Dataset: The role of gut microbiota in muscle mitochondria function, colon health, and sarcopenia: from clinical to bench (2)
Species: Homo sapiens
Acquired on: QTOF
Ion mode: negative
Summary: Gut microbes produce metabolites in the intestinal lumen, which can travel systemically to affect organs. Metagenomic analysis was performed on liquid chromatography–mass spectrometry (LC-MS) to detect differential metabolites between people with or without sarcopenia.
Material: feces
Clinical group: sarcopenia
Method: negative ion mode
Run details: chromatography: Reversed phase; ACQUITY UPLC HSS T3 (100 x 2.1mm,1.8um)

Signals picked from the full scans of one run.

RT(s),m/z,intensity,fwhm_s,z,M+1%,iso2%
269,141.017,3.0e2,5,-,-,-
269,981.017,2.8e2,3,-,-,-
269,412.172,2.7e2,2,-,-,-
269,220.115,6.4e2,3,-,-,-
269,379.187,5.1e2,5,-,-,-
270,842.405,1.1e3,3,1,37,-
270,485.220,5.0e2,12,-,-,-
270,212.129,3.5e2,5,-,-,-
270,197.903,3.0e2,5,-,-,-
270,499.149,2.9e2,5,-,-,-
270,121.029,1.2e3,4,-,-,-
270,469.278,6.3e2,2,-,-,-
270,609.326,4.9e2,6,-,-,-
271,355.081,9.4e2,4,-,-,-
271,144.045,8.1e2,3,-,-,-
271,222.952,4.9e2,27,-,-,-
271,193.816,2.9e2,4,-,-,-
271,269.046,1.2e3,6,-,-,-
271,283.966,3.3e2,6,-,-,-
271,189.956,3.3e2,6,-,-,-
271,1036.992,3.1e2,24,-,-,-
271,195.933,2.9e2,4,-,-,-
271,466.291,2.9e2,3,-,-,-
272,503.241,7.4e2,2,-,-,-
272,225.927,5.5e2,14,-,-,-
272,351.182,4.8e2,2,-,-,-
272,486.223,4.3e2,8,-,-,-
273,422.109,4.6e2,2,-,-,-
273,505.236,3.9e2,2,-,-,-
273,565.232,3.8e2,2,-,-,-
273,592.126,3.4e2,2,-,-,-
273,223.098,3.4e2,2,-,-,-
274,401.215,3.3e2,7,-,-,-
274,981.014,2.9e2,4,-,-,-
274,347.159,5.8e2,3,-,-,-
275,349.176,9.5e2,3,-,-,-
275,223.840,5.0e2,13,-,-,-
275,201.834,4.5e2,12,-,-,-
275,461.186,3.9e2,7,-,-,-
275,293.034,9.0e2,5,-,-,-
275,259.181,7.4e2,4,-,-,-
275,281.139,5.7e2,2,-,-,-
275,345.227,5.3e2,8,-,-,-
275,78.959,3.5e2,7,-,-,-
275,166.088,3.1e2,3,-,-,-
275,285.077,2.8e2,7,-,-,-
276,217.048,9.3e2,5,-,-,-
276,233.063,3.8e2,11,-,-,-
276,433.197,3.6e2,2,-,-,-
276,335.160,3.6e2,3,-,-,-
276,460.217,3.0e2,2,-,-,-
276,445.096,1.0e3,3,1,31,-
276,271.191,9.1e2,2,-,-,-
276,193.004,8.3e2,4,-,-,-
276,113.097,5.9e2,33,-,-,-
276,229.144,4.5e2,83,-,-,-
276,345.020,4.3e2,2,-,-,-
276,415.116,4.3e2,3,-,-,-
276,179.842,3.8e2,5,-,-,-
276,298.983,3.8e2,3,-,-,-
276,587.285,3.8e2,2,-,-,-
276,197.765,3.1e2,3,-,-,-
276,271.963,2.9e2,2,-,-,-
277,369.064,1.1e3,3,-,-,-
277,455.218,1.1e3,2,-,-,-
277,353.126,6.9e2,3,-,-,-
277,254.994,5.9e2,4,-,-,-
277,299.881,5.8e2,3,-,-,-
277,289.157,5.2e2,3,-,-,-
277,481.242,4.9e2,2,-,-,-
277,279.917,4.0e2,4,-,-,-
277,220.845,3.5e2,4,-,-,-
277,355.897,3.4e2,2,-,-,-
277,395.962,3.2e2,2,-,-,-
277,583.293,1.1e3,4,1,38,-
277,372.040,1.0e3,3,-,-,-
277,296.008,8.5e2,5,-,-,-
277,277.920,6.1e2,4,-,-,-
277,301.155,4.5e2,3,-,-,-
277,124.077,4.0e2,2,-,-,-
277,203.832,3.8e2,10,-,-,-
277,268.990,3.1e2,4,-,-,-
278,355.141,1.1e3,4,-,-,-
278,355.082,1.1e3,3,-,-,-
278,245.139,6.6e2,5,-,-,-
278,353.065,3.9e2,2,-,-,-
278,418.079,3.7e2,3,-,-,-
278,193.815,2.5e2,3,-,-,-
278,320.150,6.3e2,3,-,-,-
278,597.273,5.2e2,3,-,-,-
278,215.129,3.5e2,4,-,-,-
278,99.926,3.4e2,2,-,-,-
279,209.949,5.4e2,13,-,-,-
279,213.113,3.1e2,5,-,-,-
279,313.071,1.4e3,9,-,-,-
279,621.327,1.4e3,5,1,41,-
279,430.124,1.1e3,4,1,33,-
279,259.816,8.4e2,34,-,-,-
279,428.109,7.3e2,5,-,-,-
279,258.134,5.2e2,3,-,-,-
280,403.105,4.6e2,3,-,-,-
280,400.114,4.6e2,3,-,-,-
280,467.263,3.4e2,4,-,-,-
280,500.239,3.0e2,3,-,-,-
280,378.081,2.8e2,4,-,-,-
280,503.240,1.1e3,3,-,-,-
280,199.097,1.0e3,8,-,-,-
280,527.284,8.1e2,2,-,-,-
280,360.072,4.4e2,2,-,-,-
280,376.067,4.1e2,5,-,-,-
280,674.277,3.5e2,6,-,-,-
281,625.278,9.8e2,7,-,-,-
281,375.202,7.6e2,3,-,-,-
281,649.273,3.7e2,4,-,-,-
281,357.190,3.4e2,6,-,-,-
282,687.269,1.1e3,8,1,44,-
282,676.293,9.8e2,7,1,41,-
282,613.299,7.1e2,6,-,-,-
282,287.149,6.8e2,4,-,-,-
282,692.260,6.5e2,8,-,-,-
282,253.108,6.3e2,3,-,-,-
282,545.312,6.1e2,5,-,-,-
282,630.296,5.0e2,2,-,-,-
282,461.201,3.9e2,2,-,-,-
282,406.206,6.4e2,8,-,-,-
283,754.290,4.5e2,2,-,-,-
283,249.977,3.5e2,14,-,-,-
283,626.281,3.4e2,5,-,-,-
283,200.129,5.8e2,4,-,-,-
283,625.322,5.4e2,7,-,-,-
283,299.111,4.5e2,3,-,-,-
283,686.337,3.9e2,3,-,-,-
284,549.343,6.4e2,5,-,-,-
284,661.285,4.5e2,5,-,-,-
284,255.124,4.3e2,5,-,-,-
284,693.260,3.3e2,4,-,-,-
284,602.352,2.8e2,5,-,-,-
284,631.306,7.4e2,5,-,-,-
284,225.112,5.5e2,3,-,-,-
284,623.308,4.1e2,4,-,-,-
284,609.327,4.1e2,2,-,-,-
284,694.275,4.0e2,5,-,-,-
284,615.313,3.2e2,5,-,-,-
285,380.146,1.1e3,4,-,-,-
285,333.144,6.2e2,4,-,-,-
285,678.308,5.4e2,8,-,-,-
285,271.155,3.6e2,11,-,-,-
285,981.017,3.3e2,8,-,-,-
285,349.165,1.0e3,3,-,-,-
285,630.309,7.0e2,5,-,-,-
285,484.207,6.6e2,4,-,-,-
285,378.118,4.0e2,3,-,-,-
286,619.311,7.6e2,4,-,-,-
286,315.123,4.5e2,3,-,-,-
286,713.278,3.7e2,4,-,-,-
286,651.286,3.0e2,3,-,-,-
286,465.248,1.2e3,3,1,37,-
286,273.041,2.6e2,2,-,-,-
287,317.104,3.6e2,3,-,-,-
287,78.960,3.1e2,9,-,-,-
287,604.367,2.6e2,6,-,-,-
287,155.107,5.6e2,5,-,-,-
287,189.957,2.6e2,3,-,-,-
287,173.012,2.6e2,4,-,-,-
288,215.071,7.4e2,5,-,-,-
288,415.179,5.2e2,5,-,-,-
288,983.991,3.8e2,47,-,-,-
288,355.142,8.3e2,3,-,-,-
288,913.502,4.8e2,2,-,-,-
288,417.133,4.5e2,2,-,-,-
288,911.487,4.4e2,3,-,-,-
288,359.207,2.6e2,4,-,-,-
289,269.093,8.2e2,2,-,-,-
289,321.178,7.2e2,4,-,-,-
289,335.185,6.2e2,2,-,-,-
289,291.171,6.0e2,5,-,-,-
289,303.171,5.5e2,3,-,-,-
289,371.169,5.2e2,5,-,-,-
289,359.156,5.2e2,4,-,-,-
289,408.222,3.5e2,3,-,-,-
289,135.046,2.8e2,4,-,-,-
289,419.149,2.7e2,2,-,-,-
290,317.197,6.5e2,4,-,-,-
290,500.239,1.3e3,5,1,36,-
290,621.327,1.0e3,6,1,39,-
290,468.211,8.3e2,8,-,-,-
290,563.233,5.0e2,4,-,-,-
290,357.190,4.4e2,6,-,-,-
290,583.292,3.9e2,14,-,-,-
290,345.153,3.0e2,3,-,-,-
291,533.224,1.3e3,7,-,-,-
291,215.129,3.8e2,6,-,-,-
291,222.831,2.9e2,4,-,-,-
291,259.061,1.4e3,3,-,-,-
291,534.220,4.8e2,6,-,-,-
291,516.197,3.2e2,6,-,-,-
292,724.281,5.3e2,3,-,-,-
292,566.330,3.9e2,2,-,-,-
292,508.202,3.8e2,6,-,-,-
292,369.155,3.7e2,2,-,-,-
